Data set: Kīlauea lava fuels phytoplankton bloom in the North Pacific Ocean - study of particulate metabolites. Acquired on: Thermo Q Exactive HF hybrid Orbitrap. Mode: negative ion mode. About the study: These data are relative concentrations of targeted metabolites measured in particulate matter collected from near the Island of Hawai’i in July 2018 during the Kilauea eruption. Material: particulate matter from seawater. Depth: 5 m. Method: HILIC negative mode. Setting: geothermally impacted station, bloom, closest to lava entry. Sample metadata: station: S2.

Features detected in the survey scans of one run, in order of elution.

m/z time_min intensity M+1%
175.8710 8.87 2.5e5 -
373.7735 8.87 1.5e5 -
79.0985 8.87 1.2e5 -
489.8048 8.87 1.0e5 -
362.6511 8.87 8.1e4 -
491.8025 8.89 1.0e5 -
274.8228 8.90 2.1e5 -
276.8206 8.90 1.9e5 -
115.0754 8.92 2.7e5 -
181.8417 8.92 2.3e5 -
227.7805 8.92 1.7e5 -
178.8479 8.92 1.1e5 -
239.1401 8.92 8.2e4 -
198.7986 8.93 1.2e5 -
374.8690 8.95 3.6e5 -
338.8222 8.95 1.3e5 -
268.7398 8.95 1.2e5 -
139.0157 8.95 9.3e4 -
179.8670 8.96 2.6e5 -
60.9742 8.96 1.0e5 -
152.9950 8.98 1.9e5 -
61.0098 8.98 9.8e4 -
377.8665 8.98 9.2e4 -
214.0803 9.00 2.4e5 -
60.9571 9.00 1.6e5 -
158.8503 9.00 1.4e5 -
102.0550 9.00 8.9e4 -
83.0239 9.01 2.8e5 -
109.0397 9.01 2.1e5 -
306.6785 9.01 1.3e5 -
371.7754 9.01 1.1e5 -
268.7325 9.03 3.6e5 -
187.0831 9.03 3.1e5 -
356.8586 9.03 2.0e5 -
80.9291 9.03 1.6e5 -
450.8306 9.04 3.5e5 -
253.8840 9.04 2.6e5 -
144.0770 9.06 2.3e5 -
368.6482 9.06 1.9e5 -
160.8484 9.07 1.4e5 -
